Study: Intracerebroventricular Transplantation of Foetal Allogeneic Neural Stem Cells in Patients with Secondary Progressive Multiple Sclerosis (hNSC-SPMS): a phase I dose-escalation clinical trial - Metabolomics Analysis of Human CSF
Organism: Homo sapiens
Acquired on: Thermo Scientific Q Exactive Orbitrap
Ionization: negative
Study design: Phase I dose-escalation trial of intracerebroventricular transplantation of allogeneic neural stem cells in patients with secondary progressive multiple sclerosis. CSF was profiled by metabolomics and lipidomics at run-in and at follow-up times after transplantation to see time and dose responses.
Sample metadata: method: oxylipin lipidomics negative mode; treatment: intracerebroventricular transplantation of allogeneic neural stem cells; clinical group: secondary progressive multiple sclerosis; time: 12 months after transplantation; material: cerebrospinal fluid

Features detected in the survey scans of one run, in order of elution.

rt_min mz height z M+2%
0.88 347.8856 5.2e4 - -
0.88 282.0600 5.1e4 - -
0.88 269.0261 4.9e4 - -
0.88 383.0243 4.7e4 - -
0.88 219.0775 4.6e4 - -
0.88 196.0613 4.3e4 - -
0.88 216.8939 4.2e4 - -
0.88 546.8289 4.2e4 - -
0.88 125.8980 4.1e4 - -
0.88 141.0297 4.1e4 - -
0.88 181.9248 3.9e4 - -
0.88 537.8815 3.6e4 - -
0.88 176.9041 3.5e4 - -
0.88 286.9347 3.3e4 - -
0.88 390.0008 3.1e4 - -
0.89 413.9042 3.3e5 - -
0.89 160.9980 3.0e5 - -
0.89 132.8669 2.1e5 - -
0.89 369.9610 1.4e5 - -
0.89 180.9169 1.2e5 - -
0.89 154.0614 1.2e5 - -
0.89 139.0504 1.1e5 - -
0.89 166.0615 1.0e5 - -
0.89 415.9009 9.5e4 - -
0.89 162.9951 9.4e4 - -
0.89 207.9230 9.2e4 - -
0.89 177.0221 8.6e4 - -
0.89 423.9330 8.5e4 - -
0.89 227.9049 8.1e4 - -
0.89 204.9413 7.9e4 - -
0.89 471.8629 7.8e4 - -
0.89 292.9430 7.3e4 - -
0.89 326.9841 7.2e4 - -
0.89 112.0392 6.4e4 - -
0.89 257.9003 6.3e4 - -
0.89 271.0706 6.2e4 - -
0.89 192.9169 5.9e4 - -
0.89 229.9020 5.7e4 - -
0.89 473.8597 5.4e4 - -
0.89 318.9529 5.2e4 - -
0.89 337.0138 5.0e4 - -
0.89 110.0236 4.7e4 - -
0.89 427.9196 4.6e4 - -
0.89 206.9384 4.6e4 - -
0.89 237.0077 4.5e4 - -
0.89 262.9007 4.3e4 - -
0.89 264.8978 3.9e4 - -
0.89 199.0221 3.8e4 - -
0.89 250.9757 3.7e4 - -
0.89 247.0439 3.6e4 - -
0.89 148.9668 3.5e4 - -
0.89 217.0725 3.5e4 - -
0.89 222.9990 3.4e4 - -
0.89 188.0458 3.3e4 - -
0.89 182.9464 2.9e4 - -
0.89 181.9181 1.6e5 - -
0.89 171.0268 1.4e5 - -
0.89 217.8837 1.1e5 - -
0.89 154.9274 9.9e4 - -
0.89 510.8522 8.2e4 - -
0.89 111.0188 8.0e4 - -
0.89 178.0617 7.7e4 - -
0.89 180.9203 7.0e4 - -
0.89 198.9244 6.7e4 - -
0.89 192.0774 6.6e4 - -
0.89 183.9153 5.6e4 - -
0.89 192.9356 5.5e4 - -
0.89 322.8564 5.3e4 - -
0.89 320.8594 4.4e4 - -
0.89 207.0886 4.2e4 - -
0.89 272.9295 4.0e4 - -
0.89 217.8951 3.0e4 - -
0.90 245.9470 1.7e5 - -
0.90 229.0691 1.5e5 - -
0.90 137.0347 1.2e5 - -
0.90 227.0537 1.1e5 - -
0.90 160.0509 9.5e4 - -
0.90 208.9533 9.2e4 - -
0.90 177.0776 9.0e4 - -
0.90 146.0352 6.9e4 - -
0.90 120.8983 4.3e4 - -
0.90 176.0461 4.0e4 - -
0.90 149.0348 3.9e4 - -
0.90 190.0618 3.6e4 - -
0.90 307.9165 3.5e4 - -
0.90 199.0623 3.1e4 - -
0.91 190.9199 1.6e5 - -
0.91 164.8387 1.2e5 - -
0.91 174.8865 5.4e4 - -
0.91 166.8352 5.1e4 - -
0.91 282.9583 4.4e4 - -
0.91 138.0299 4.1e4 - -
0.91 142.0402 3.4e4 - -
0.91 172.9981 1.1e5 - -
0.91 128.8704 5.0e4 - -
0.91 174.9952 4.3e4 - -
0.91 261.8930 3.5e4 - -
0.92 136.0507 2.5e5 - -
0.92 124.0506 1.8e5 - -
0.92 134.8937 1.0e5 - -
0.92 135.0554 9.0e4 - -
0.92 205.0728 5.2e4 - -
0.92 183.0269 4.5e4 - -
0.92 219.0886 4.2e4 - -
0.92 130.8675 4.0e4 - -
0.92 292.9872 3.6e4 - -
0.92 158.0353 3.2e4 - -
0.92 136.8908 3.0e4 - -
0.92 224.9992 3.0e4 - -
0.92 232.0840 2.9e4 - -
0.93 163.0619 1.8e5 - -
0.93 162.0665 1.3e5 - -
0.93 193.0727 5.5e4 - -
0.93 172.0510 4.6e4 - -
0.93 154.8977 4.2e4 - -
0.93 228.0891 3.1e4 - -
0.93 131.8754 3.1e4 - -
0.93 341.9296 3.0e4 - -
0.93 144.9665 2.9e4 - -
0.93 121.0396 1.6e5 - -
0.93 129.8783 4.9e4 - -
0.93 104.9527 4.7e4 - -
0.93 195.1136 4.4e4 - -
0.93 127.8726 4.3e4 - -
0.93 126.0298 4.3e4 - -
0.93 137.0459 3.1e4 - -
0.93 129.8700 2.7e4 - -
0.94 134.0350 2.6e5 - -
0.94 122.0349 2.3e5 - -
0.94 125.0346 1.8e5 - -
0.94 145.0513 1.6e5 - -
0.94 131.0354 1.4e5 - -
0.94 133.0397 1.3e5 - -
0.94 107.0239 1.1e5 - -
0.94 102.9556 1.1e5 - -
0.94 140.0456 9.2e4 - -
0.94 187.0621 8.4e4 - -
0.94 152.0457 8.3e4 - -
0.94 119.0240 8.1e4 - -
0.94 108.0191 7.3e4 - -
0.94 280.9897 7.0e4 - -
0.94 123.0189 5.8e4 - -
0.94 216.0890 4.1e4 - -
0.94 114.0185 4.0e4 - -
0.94 191.0568 3.9e4 - -
0.94 120.0192 3.6e4 - -
0.94 135.0667 3.3e4 - -
0.94 198.0784 3.2e4 - -
0.94 163.0508 3.0e4 - -
0.95 148.0508 3.0e5 - -
0.95 181.0502 1.4e5 - -
0.95 175.0620 1.2e5 - -
0.95 118.0400 1.0e5 - -
0.95 189.0777 9.5e4 - -
0.95 126.8800 8.2e4 - -
0.95 164.0459 8.1e4 - -
0.95 175.0138 7.9e4 - -
0.95 149.0461 7.8e4 - -
0.95 116.0243 7.0e4 - -
0.95 248.9607 6.5e4 - -
0.95 136.8935 5.0e4 - -
0.95 150.0301 4.4e4 - -
0.95 208.0726 2.7e4 - -
0.95 110.0348 1.1e5 - -
0.95 145.9663 8.0e4 - -
0.95 185.0426 5.9e4 - -
0.95 325.8881 5.5e4 - -
0.95 488.8704 4.0e4 - -
0.95 173.8685 3.8e4 - -
0.95 196.0615 3.8e4 - -
0.95 369.8779 3.3e4 - -
0.95 186.8556 3.2e4 - -
0.95 366.1031 3.1e4 - -
0.96 142.0653 1.9e5 - -
0.96 207.8365 1.1e5 - -
0.96 290.9404 7.4e4 - -
0.96 162.0190 7.0e4 - -
0.96 170.8702 6.0e4 - -
0.96 128.8771 5.1e4 - -
0.96 238.9318 4.9e4 - -
0.96 213.0490 3.8e4 - -
0.96 172.8673 3.7e4 - -
0.96 306.9195 3.1e4 - -
0.97 186.0557 6.0e4 - -
0.97 363.8907 3.1e4 - -
0.98 204.9933 2.4e4 - -
0.98 173.1038 2.3e4 - -
0.98 225.9156 9.9e4 - -
0.98 227.9127 3.5e4 - -
0.98 152.0708 2.9e4 - -
0.98 156.9986 2.8e4 - -
0.99 189.9565 9.4e4 - -
0.99 287.9419 7.3e4 - -
0.99 200.9488 5.5e4 - -
0.99 182.8961 3.7e4 - -
1.00 212.0483 4.3e4 - -
1.00 139.9071 3.6e4 - -
1.00 297.2440 2.7e4 - -
1.00 167.0195 1.6e5 - -
1.00 291.8856 1.5e5 - -
